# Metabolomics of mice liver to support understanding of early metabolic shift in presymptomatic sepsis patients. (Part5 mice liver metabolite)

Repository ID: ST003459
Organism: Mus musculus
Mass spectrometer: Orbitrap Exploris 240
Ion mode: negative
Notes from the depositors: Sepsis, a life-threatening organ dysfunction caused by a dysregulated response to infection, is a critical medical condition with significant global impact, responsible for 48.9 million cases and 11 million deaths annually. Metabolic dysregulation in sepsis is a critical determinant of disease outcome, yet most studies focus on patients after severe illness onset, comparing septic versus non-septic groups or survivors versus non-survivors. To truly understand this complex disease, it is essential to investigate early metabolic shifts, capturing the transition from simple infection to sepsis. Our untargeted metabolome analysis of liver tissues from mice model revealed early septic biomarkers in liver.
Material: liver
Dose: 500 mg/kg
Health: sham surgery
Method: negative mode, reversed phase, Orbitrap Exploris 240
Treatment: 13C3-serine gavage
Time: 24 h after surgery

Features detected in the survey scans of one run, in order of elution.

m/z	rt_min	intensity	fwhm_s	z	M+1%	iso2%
395.953	1.96	2.5e5	4	1	17	33
350.972	1.96	1.8e5	3	1	13	-
325.970	1.96	1.7e5	3	1	11	-
405.982	1.96	1.5e5	4	1	15	-
239.077	1.96	1.5e5	3	-	-	-
335.999	1.96	1.2e5	3	-	-	-
357.907	1.96	1.2e5	4	1	11	-
118.993	1.96	1.0e5	6	-	-	-
437.919	1.96	9.4e4	3	-	-	-
438.927	1.96	9.1e4	3	-	-	-
229.048	1.96	8.9e4	2	-	-	-
159.869	1.96	8.4e4	5	-	-	-
483.925	1.96	8.3e4	3	-	-	-
411.109	1.96	7.5e4	2	-	-	-
344.956	1.96	6.6e4	5	-	-	-
377.948	1.96	5.5e4	3	-	-	-
376.136	1.96	5.1e4	3	-	-	-
320.947	1.96	4.7e4	4	-	-	-
294.005	1.96	4.4e4	3	-	-	-
440.928	1.96	4.4e4	3	-	-	-
387.977	1.96	4.3e4	3	-	-	-
136.863	1.97	2.0e5	13	-	-	-
170.833	1.97	9.6e4	19	-	-	-
256.955	1.97	8.8e4	19	-	-	-
113.989	1.97	4.2e4	5	-	-	-
354.984	1.97	3.9e4	4	-	-	-
178.880	1.97	3.8e4	14	-	-	-
283.976	1.97	3.7e4	4	-	-	-
168.836	1.98	6.2e4	17	-	-	-
376.919	1.98	5.0e4	4	-	-	-
255.822	1.99	1.1e5	14	-	-	-
265.851	1.99	5.9e4	6	-	-	-
102.949	2.00	2.4e5	7	-	-	-
219.845	2.00	2.2e5	15	-	-	-
257.819	2.01	9.7e4	14	-	-	-
275.880	2.01	4.3e4	6	-	-	-
219.863	2.03	1.5e5	5	-	-	-
129.867	2.03	1.1e5	5	-	-	-
228.846	2.03	7.1e4	6	-	-	-
656.715	2.03	5.5e4	5	1	28	-
463.794	2.03	3.6e4	5	-	-	-
163.847	2.04	2.1e5	5	-	-	-
161.850	2.04	1.8e5	5	-	-	-
209.834	2.04	1.6e5	5	-	-	-
187.874	2.04	1.4e5	5	-	-	-
199.899	2.04	1.4e5	5	-	-	-
123.902	2.04	1.2e5	6	-	-	-
153.912	2.04	1.1e5	5	-	-	-
189.870	2.04	1.1e5	5	-	-	-
238.875	2.04	9.4e4	5	-	-	-
123.878	2.04	8.1e4	6	-	-	-
223.902	2.04	7.6e4	5	-	-	-
148.879	2.04	7.3e4	6	-	-	-
293.885	2.04	7.1e4	5	-	-	-
213.873	2.04	7.1e4	5	-	-	-
165.844	2.04	7.0e4	5	-	-	-
143.884	2.04	7.0e4	5	-	-	-
133.907	2.04	6.7e4	6	-	-	-
265.890	2.04	6.5e4	4	-	-	-
303.913	2.04	6.0e4	4	-	-	-
248.904	2.04	6.0e4	5	-	-	-
275.919	2.04	5.4e4	4	-	-	-
91.912	2.04	5.1e4	6	-	-	-
252.916	2.04	4.9e4	4	-	-	-
230.843	2.04	4.5e4	5	-	-	-
169.907	2.04	4.3e4	5	-	-	-
220.909	2.04	4.2e4	5	-	-	-
141.912	2.04	4.1e4	5	-	-	-
145.881	2.04	4.1e4	5	-	-	-
242.888	2.04	3.8e4	4	-	-	-
240.872	2.04	3.6e4	5	-	-	-
144.923	2.05	6.3e4	7	1	11	-
169.899	2.08	7.2e4	7	-	-	-
171.896	2.08	5.0e4	6	-	-	-
187.978	2.09	1.9e5	4	-	-	-
232.975	2.09	1.9e5	3	-	-	-
227.937	2.09	1.6e5	4	-	-	-
229.952	2.09	1.5e5	4	-	-	-
268.978	2.09	1.3e5	4	-	-	-
229.972	2.09	1.3e5	4	-	-	-
92.034	2.09	1.2e5	4	-	-	-
332.900	2.09	9.9e4	4	1	21	22
203.014	2.09	9.9e4	4	-	-	-
183.947	2.09	8.5e4	4	-	-	-
234.976	2.09	7.9e4	4	-	-	-
155.952	2.09	7.9e4	4	-	-	-
180.917	2.09	7.3e4	3	-	-	-
392.885	2.09	6.9e4	4	1	24	-
115.021	2.09	5.4e4	4	-	-	-
199.978	2.09	5.0e4	4	-	-	-
225.957	2.09	4.8e4	4	-	-	-
227.973	2.09	4.7e4	3	-	-	-
71.014	2.09	4.3e4	4	-	-	-
375.918	2.09	4.2e4	3	-	-	-
214.898	2.09	4.0e4	4	-	-	-
143.952	2.09	3.9e4	6	-	-	-
196.957	2.09	3.8e4	5	-	-	-
178.920	2.10	2.6e5	4	-	-	-
346.880	2.10	1.7e5	4	1	18	-
188.949	2.10	1.7e5	4	-	-	-
420.916	2.10	1.1e5	4	1	25	-
144.959	2.10	9.9e4	4	-	-	-
377.897	2.10	7.7e4	4	1	20	37
185.963	2.10	6.5e4	4	-	-	-
179.928	2.10	6.4e4	7	-	-	-
464.943	2.10	6.2e4	3	-	-	-
189.957	2.10	5.6e4	7	-	-	-
267.944	2.10	5.5e4	4	-	-	-
410.887	2.10	5.2e4	4	-	-	-
221.012	2.10	4.6e4	3	-	-	-
188.920	2.10	4.2e4	3	-	-	-
367.869	2.10	4.0e4	4	-	-	-
242.979	2.10	3.7e4	3	-	-	-
173.962	2.11	2.0e5	4	-	-	-
233.947	2.11	1.3e5	7	-	-	-
262.909	2.11	8.7e4	6	-	-	-
334.880	2.11	6.4e4	7	-	-	-
259.910	2.11	5.8e4	7	-	-	-
535.830	2.11	5.3e4	4	1	29	-
264.912	2.11	3.8e4	6	-	-	-
258.909	2.11	3.7e4	5	-	-	-
213.889	2.12	2.8e5	7	-	-	-
215.886	2.12	1.9e5	7	-	-	-
223.918	2.12	1.5e5	7	-	-	-
201.958	2.12	1.4e5	3	-	-	-
157.968	2.12	7.8e4	3	-	-	-
172.947	2.12	6.1e4	5	-	-	-
260.909	2.12	5.5e4	6	-	-	-
99.926	2.12	5.5e4	7	-	-	-
225.915	2.12	5.3e4	7	-	-	-
422.896	2.12	5.2e4	6	-	-	-
256.911	2.12	4.8e4	7	-	-	-
537.809	2.12	4.0e4	6	-	-	-
137.899	2.14	2.2e5	3	-	-	-
379.877	2.15	5.7e4	6	-	-	-
369.848	2.15	4.9e4	5	-	-	-
244.130	2.16	9.9e4	4	-	-	-
126.881	2.16	6.1e4	6	-	-	-
265.851	2.17	4.3e4	81	-	-	-
221.842	2.18	1.2e5	113	-	-	-
257.819	2.18	7.4e4	49	-	-	-
256.955	2.18	5.3e4	61	-	-	-
217.119	2.20	2.2e5	4	1	7	-
341.984	2.20	4.7e4	4	-	-	-
201.957	2.22	8.2e4	4	-	-	-
101.934	2.22	5.3e4	3	-	-	-
99.926	2.22	4.9e4	3	-	-	-
115.921	2.22	4.7e4	3	-	-	-
134.895	2.22	3.8e4	3	-	-	-
102.934	2.24	7.4e4	5	-	-	-
117.936	2.25	3.8e4	18	-	-	-
119.907	2.27	1.2e5	3	-	-	-
163.897	2.27	5.5e4	3	-	-	-
155.874	2.32	2.7e5	7	-	-	-
157.872	2.32	1.7e5	7	-	-	-
102.933	2.32	7.5e4	4	-	-	-
183.848	2.32	4.5e4	4	-	-	-
159.869	2.32	4.4e4	9	-	-	-
339.838	2.32	3.8e4	8	-	-	-
283.945	2.32	3.7e4	3	-	-	-
148.044	2.33	1.5e5	4	-	-	-
136.863	2.33	1.4e5	7	-	-	-
293.975	2.33	1.2e5	4	-	-	-
282.937	2.33	9.2e4	4	-	-	-
360.953	2.33	7.8e4	3	-	-	-
272.909	2.33	7.0e4	3	-	-	-
248.976	2.33	6.4e4	3	-	-	-
451.905	2.33	5.9e4	4	-	-	-
614.838	2.33	5.5e4	4	-	-	-
274.906	2.33	4.0e4	3	-	-	-
406.959	2.33	3.7e4	4	-	-	-
123.902	2.35	1.6e5	22	-	-	-
295.903	2.40	9.7e4	4	-	-	-
285.874	2.40	8.7e4	4	-	-	-
115.004	2.40	8.7e4	4	-	-	-
305.932	2.40	8.4e4	4	-	-	-
287.871	2.40	6.2e4	4	-	-	-
277.937	2.40	4.5e4	4	-	-	-
267.908	2.40	4.4e4	4	-	-	-
275.845	2.40	4.3e4	4	-	-	-
71.014	2.40	4.1e4	4	-	-	-
144.923	2.45	2.4e5	3	-	-	-
119.908	2.45	1.5e5	3	-	-	-
85.947	2.45	1.4e5	3	-	-	-
101.934	2.45	8.8e4	3	-	-	-
99.926	2.45	7.5e4	3	-	-	-
115.921	2.45	7.5e4	3	-	-	-
134.895	2.45	6.9e4	3	-	-	-
130.936	2.45	6.0e4	4	-	-	-
163.897	2.45	5.9e4	3	-	-	-
201.957	2.45	4.2e4	6	-	-	-
147.947	2.45	3.8e4	3	-	-	-
121.904	2.45	3.8e4	3	-	-	-
145.924	2.45	3.8e4	4	-	-	-
98.939	2.45	3.6e4	3	-	-	-
111.020	2.46	6.0e4	2	-	-	-
306.077	2.47	1.8e5	4	1	18	30
145.941	2.47	4.8e4	82	-	-	-
258.182	2.47	4.5e4	4	-	-	-
187.874	2.52	2.4e5	111	-	-	-
